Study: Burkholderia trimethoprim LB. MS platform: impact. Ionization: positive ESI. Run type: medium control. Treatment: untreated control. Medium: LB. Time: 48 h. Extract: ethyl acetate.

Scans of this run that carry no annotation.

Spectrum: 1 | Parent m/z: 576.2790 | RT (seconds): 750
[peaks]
301.1404,999
437.2080,346
437.7095,186
302.1438,95
251.0746,69
438.2111,59
307.1372,52
279.1060,50
223.0435,50
242.0692,34
149.0228,31
195.0119,31
214.0380,28
261.0432,26
END

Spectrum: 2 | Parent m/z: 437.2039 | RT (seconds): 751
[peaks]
437.2076,999
307.1372,795
298.1317,365
261.0429,301
279.0537,297
297.0643,261
279.1057,236
195.0120,207
204.9801,163
235.0637,131
222.9908,126
186.0064,125
217.0530,114
270.1007,111
END

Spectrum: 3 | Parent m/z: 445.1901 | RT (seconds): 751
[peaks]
306.1180,999
278.0869,702
250.0558,467
149.0229,328
105.0329,196
202.9984,194
351.0878,170
220.9533,145
222.0237,143
231.0316,128
324.9774,121
193.9924,120
259.0612,114
335.0938,109
END

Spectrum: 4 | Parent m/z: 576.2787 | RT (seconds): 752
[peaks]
301.1402,999
437.2077,322
437.7096,165
302.1439,92
251.0746,75
307.1375,55
438.2112,55
279.1060,49
223.0434,48
242.0695,34
195.0118,31
149.0227,31
214.0378,25
186.0069,25
END

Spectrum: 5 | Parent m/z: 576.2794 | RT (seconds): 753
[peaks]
301.1403,999
437.2077,264
437.7095,144
302.1433,90
251.0749,60
307.1375,45
223.0435,44
279.1061,43
438.2114,43
149.0226,29
195.0122,28
242.0691,23
539.1951,21
186.0070,21
END

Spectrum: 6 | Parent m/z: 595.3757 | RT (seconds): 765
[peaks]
595.3802,999
319.2231,75
END

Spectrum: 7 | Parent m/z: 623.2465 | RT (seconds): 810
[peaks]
623.2532,999
567.1905,633
511.1280,288
540.0060,265
337.0220,259
239.0470,244
393.9678,185
568.1959,170
477.9910,154
331.9551,133
END

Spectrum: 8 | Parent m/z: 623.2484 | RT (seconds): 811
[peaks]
623.2535,999
567.1915,664
511.1286,353
337.0222,329
239.0467,280
540.0071,154
455.0645,148
83.0492,136
568.1938,128
133.0641,112
379.0348,89
512.1316,87
477.9903,87
393.0876,84
END

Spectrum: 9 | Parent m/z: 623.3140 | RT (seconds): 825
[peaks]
422.2057,999
422.7073,514
324.1335,144
423.2086,141
296.1009,115
423.2501,78
273.0987,71
268.0703,66
352.1661,66
373.1696,61
345.1378,58
459.1913,50
157.0130,45
401.2014,41
END

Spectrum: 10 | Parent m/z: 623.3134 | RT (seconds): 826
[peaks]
422.2056,999
422.7076,452
423.2499,150
423.2098,127
296.1021,118
324.1321,105
345.1391,77
373.1682,72
352.1654,57
268.0701,55
423.7510,49
157.0126,45
540.0074,43
273.0991,40
END

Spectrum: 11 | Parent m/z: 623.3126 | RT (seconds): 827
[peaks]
422.2049,999
422.7081,402
423.2490,220
324.1331,141
423.2091,122
296.1017,106
423.7516,81
352.1656,79
540.0041,67
268.0702,45
345.1378,45
373.1702,45
157.0126,44
459.1866,43
END

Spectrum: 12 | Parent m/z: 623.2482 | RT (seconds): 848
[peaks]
623.2516,999
255.0765,315
175.1113,279
393.0858,208
540.0054,199
147.1162,116
260.9918,113
393.9705,113
337.0247,110
313.1198,108
477.9909,101
331.9523,83
83.0484,76
181.0258,71
END

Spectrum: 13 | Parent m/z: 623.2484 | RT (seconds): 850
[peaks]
623.2526,999
540.0056,682
255.0770,463
477.9894,461
393.9701,447
175.1114,372
331.9524,348
558.0208,278
393.0867,247
413.9773,228
END

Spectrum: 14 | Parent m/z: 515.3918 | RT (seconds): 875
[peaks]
350.2572,999
350.7591,415
515.3950,408
231.1425,377
112.0280,280
223.0481,239
387.2409,195
295.1939,148
131.0013,137
313.2048,116
331.2152,112
351.2594,111
240.1481,89
85.1013,72
END

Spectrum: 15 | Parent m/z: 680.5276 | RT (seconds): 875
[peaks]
353.2657,999
350.2575,841
515.3957,369
350.7592,331
515.8971,240
354.2693,167
231.1423,160
351.2599,95
516.3987,93
387.2411,33
516.9000,22
352.2548,22
END

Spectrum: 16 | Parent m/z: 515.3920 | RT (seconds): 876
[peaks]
350.2570,999
350.7586,394
231.1426,324
515.3950,315
112.0280,269
223.0482,194
387.2416,145
295.1931,134
351.2604,118
131.0014,111
313.2051,103
331.2156,84
240.1482,53
95.0856,43
END

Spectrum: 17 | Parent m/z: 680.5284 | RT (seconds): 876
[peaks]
353.2653,999
350.2571,824
515.3953,361
350.7589,346
515.8972,229
354.2688,148
231.1422,134
351.2600,87
516.3988,76
387.2410,28
359.2631,23
516.9009,20
END

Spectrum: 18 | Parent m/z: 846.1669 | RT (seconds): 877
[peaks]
350.2571,999
350.7589,417
515.3951,354
515.8969,241
351.2605,110
516.3990,83
359.2644,29
352.2537,26
680.5339,25
351.7616,24
516.9004,20
END

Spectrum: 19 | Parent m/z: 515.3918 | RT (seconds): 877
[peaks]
350.2572,999
350.7590,413
515.3939,360
231.1424,338
112.0279,232
223.0482,203
387.2409,149
295.1943,130
313.2048,119
131.0013,106
351.2602,105
331.2170,96
240.1478,53
85.1016,45
END

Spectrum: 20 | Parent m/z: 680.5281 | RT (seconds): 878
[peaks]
353.2658,999
350.2576,827
515.3956,354
350.7593,342
515.8979,214
354.2695,158
231.1424,143
516.3984,86
351.2607,84
387.2418,30
359.2634,23
END

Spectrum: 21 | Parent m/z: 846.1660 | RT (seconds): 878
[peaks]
350.2573,999
350.7593,432
515.3953,356
515.8973,241
351.2608,105
516.3987,82
359.2620,27
516.9008,20
352.2549,20
END

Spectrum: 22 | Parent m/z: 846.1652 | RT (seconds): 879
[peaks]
350.2574,999
350.7592,405
515.3954,368
515.8978,224
351.2601,109
516.3986,92
359.2637,28
351.7611,23
516.8990,23
352.2557,22
681.0375,20
END

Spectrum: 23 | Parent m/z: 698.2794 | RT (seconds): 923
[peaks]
159.1164,999
622.2802,358
698.2837,181
623.2858,153
433.1192,151
174.1402,147
160.1197,118
607.2578,103
551.1979,89
635.2878,87
393.0844,57
204.1512,43
131.0850,43
END

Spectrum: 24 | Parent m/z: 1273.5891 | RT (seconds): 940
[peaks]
637.3055,999
1273.6010,430
638.3090,343
581.2431,143
639.3116,69
582.2467,45
END

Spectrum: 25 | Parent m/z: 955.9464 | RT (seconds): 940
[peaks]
637.3054,999
638.3084,363
581.2426,290
582.2469,90
639.3113,77
525.1824,21
END

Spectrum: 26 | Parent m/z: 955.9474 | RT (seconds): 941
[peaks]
637.3054,999
638.3090,367
581.2430,308
582.2464,98
639.3119,76
525.1802,29
583.2510,22
END

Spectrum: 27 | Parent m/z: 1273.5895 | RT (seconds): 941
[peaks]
637.3058,999
638.3089,350
1273.6008,345
581.2429,148
639.3119,65
582.2459,41
END

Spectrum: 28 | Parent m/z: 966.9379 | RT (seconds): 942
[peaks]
637.3055,999
659.2872,757
966.9453,711
638.3087,331
581.2424,329
660.2901,283
582.2462,111
639.3113,75
661.2959,65
393.0880,28
648.2896,25
END

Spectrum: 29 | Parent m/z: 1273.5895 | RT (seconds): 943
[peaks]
637.3065,999
638.3093,342
1273.6022,298
581.2432,140
639.3123,68
582.2468,42
END

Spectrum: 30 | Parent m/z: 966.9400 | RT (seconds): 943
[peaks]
637.3055,999
659.2878,901
966.9445,861
638.3097,357
581.2438,336
660.2914,325
582.2477,123
639.3113,76
661.2936,65
525.1805,43
END

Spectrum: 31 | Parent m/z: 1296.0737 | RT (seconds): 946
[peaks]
659.2877,999
660.2913,361
1296.0854,351
977.9374,191
977.4364,181
978.4389,116
1293.5833,87
661.2943,73
1293.0796,66
1294.0857,58
637.3057,48
978.9415,44
659.7892,42
1292.5752,41
END

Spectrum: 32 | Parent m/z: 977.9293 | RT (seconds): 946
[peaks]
659.2872,999
977.9364,712
660.2911,368
661.2928,76
637.3049,69
974.9341,62
975.4313,51
638.3089,28
975.9349,26
974.4277,25
END

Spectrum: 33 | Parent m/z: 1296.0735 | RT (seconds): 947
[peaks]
659.2872,999
1296.0836,386
660.2907,363
977.9363,231
977.4338,209
978.4380,129
1293.5844,84
1293.0784,74
661.2928,74
1294.0853,59
637.3047,46
978.9391,43
1292.5740,40
659.7878,37
END

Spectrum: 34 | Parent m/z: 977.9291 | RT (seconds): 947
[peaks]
659.2873,999
977.9365,790
660.2916,352
661.2920,69
637.3043,62
974.9315,57
975.4321,51
975.9460,30
974.4199,25
END

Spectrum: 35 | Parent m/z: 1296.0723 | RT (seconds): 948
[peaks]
659.2869,999
1296.0850,431
660.2897,374
977.9354,233
977.4356,224
978.4400,149
661.2936,61
978.9395,56
1293.5817,50
1294.0918,46
1293.0773,42
975.4532,32
637.3057,30
659.7905,29
END

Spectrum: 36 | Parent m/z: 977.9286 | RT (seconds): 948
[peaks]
659.2867,999
977.9370,956
660.2906,406
661.2929,86
974.9283,82
637.3073,66
975.4364,58
974.4288,33
931.4916,32
659.7828,22
END

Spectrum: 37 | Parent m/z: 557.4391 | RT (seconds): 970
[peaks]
557.4435,999
378.2896,977
245.1585,772
378.7902,500
112.0281,347
223.0482,254
415.2727,211
341.2364,198
323.2253,195
379.2928,142
359.2487,132
131.0015,112
254.1628,92
341.3049,71
END

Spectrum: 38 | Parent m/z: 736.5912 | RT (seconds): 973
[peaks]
381.2970,999
378.2887,423
557.4423,213
378.7906,205
382.3003,184
557.9438,159
379.2921,63
558.4449,62
245.1580,51
END

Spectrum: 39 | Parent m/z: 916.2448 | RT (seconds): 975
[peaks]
378.2890,999
557.4429,514
378.7906,460
557.9446,325
558.4458,127
379.2916,109
736.5966,54
737.0991,43
558.9492,35
379.7926,26
559.4420,23
END

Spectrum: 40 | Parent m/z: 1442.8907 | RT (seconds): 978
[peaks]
496.2948,999
969.5981,430
497.2985,280
970.6023,264
971.6049,76
498.3020,36
END

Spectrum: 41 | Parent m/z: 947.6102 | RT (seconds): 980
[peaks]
474.3123,999
418.2504,949
362.1875,905
475.3162,321
947.6179,282
419.2537,265
363.1920,185
475.3756,89
306.1240,54
476.3233,47
END

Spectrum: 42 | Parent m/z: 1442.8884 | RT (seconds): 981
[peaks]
496.2946,999
969.5978,439
497.2984,288
970.6025,263
971.6064,77
498.3002,31
END

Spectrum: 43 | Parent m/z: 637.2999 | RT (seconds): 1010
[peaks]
637.3051,999
393.0861,398
337.0236,320
147.1165,229
260.9926,123
394.0891,79
163.0160,45
338.0256,35
83.0494,29
148.1202,29
307.1094,26
END

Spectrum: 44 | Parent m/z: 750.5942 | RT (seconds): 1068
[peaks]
413.2655,999
414.2692,259
301.1407,131
415.2702,30
189.0150,23
END

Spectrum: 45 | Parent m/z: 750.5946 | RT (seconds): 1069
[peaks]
413.2658,999
414.2696,250
301.1416,120
415.2737,33
302.1432,27
189.0143,21
END

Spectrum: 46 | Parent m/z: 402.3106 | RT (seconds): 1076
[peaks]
118.0415,999
120.0387,152
402.3132,146
82.0651,70
119.0450,43
END

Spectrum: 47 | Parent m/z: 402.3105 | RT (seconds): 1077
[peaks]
118.0419,999
402.3128,185
120.0387,145
119.0452,52
82.0654,49
END

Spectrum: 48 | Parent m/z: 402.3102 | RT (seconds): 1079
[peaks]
118.0416,999
402.3118,198
120.0390,123
82.0654,69
119.0448,47
END

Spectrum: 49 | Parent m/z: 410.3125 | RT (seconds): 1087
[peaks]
410.3155,999
408.2745,50
END

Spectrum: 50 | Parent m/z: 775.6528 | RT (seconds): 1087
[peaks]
388.3333,999
389.3371,212
390.3318,207
END

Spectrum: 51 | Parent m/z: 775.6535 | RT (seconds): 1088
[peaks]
388.3337,999
390.3316,231
389.3374,211
391.3358,22
END

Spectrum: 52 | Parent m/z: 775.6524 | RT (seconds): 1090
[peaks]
388.3340,999
390.3315,229
389.3369,225
391.3353,34
END

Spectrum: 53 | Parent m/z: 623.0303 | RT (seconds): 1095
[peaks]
623.0307,999
540.0055,528
393.9689,272
558.0150,266
477.9891,258
END

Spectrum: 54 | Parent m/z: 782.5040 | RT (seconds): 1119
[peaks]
219.1736,999
260.1637,305
782.5065,274
217.1584,160
220.1772,145
346.1759,124
303.1700,123
564.3423,43
261.1673,39
END

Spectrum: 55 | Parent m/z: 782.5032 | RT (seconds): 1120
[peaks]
219.1743,999
260.1641,303
782.5080,224
217.1586,166
346.1761,129
220.1771,120
303.1706,116
564.3439,46
261.1683,44
END

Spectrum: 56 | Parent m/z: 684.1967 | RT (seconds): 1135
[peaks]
73.0471,999
684.2030,901
359.0287,664
341.0179,653
221.0841,651
147.0656,519
149.0448,503
225.0431,433
429.0885,406
355.0697,351
239.0946,337
207.0321,305
285.0096,278
266.9980,266
END

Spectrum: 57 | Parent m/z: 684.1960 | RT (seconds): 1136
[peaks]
73.0470,999
684.2023,850
221.0842,702
359.0283,661
341.0178,600
149.0444,506
147.0653,493
225.0428,459
429.0888,426
355.0698,371
207.0321,365
239.0953,360
281.0511,268
299.0621,250
END

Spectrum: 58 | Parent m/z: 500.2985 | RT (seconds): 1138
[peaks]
276.0527,999
444.2415,668
388.1788,608
332.1161,311
500.3036,309
445.2438,195
277.0555,142
389.1822,131
147.1168,107
248.0466,104
333.1190,76
200.0219,71
91.0540,35
446.2462,28
END

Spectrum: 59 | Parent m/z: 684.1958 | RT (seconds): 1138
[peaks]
684.2014,999
73.0471,640
429.0883,519
341.0182,489
359.0287,471
221.0843,438
149.0447,354
147.0654,328
239.0950,306
355.0694,290
225.0429,242
207.0322,235
285.0089,211
299.0616,198
END

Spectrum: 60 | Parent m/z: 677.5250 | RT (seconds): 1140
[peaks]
677.5318,999
321.2410,72
377.2668,48
END
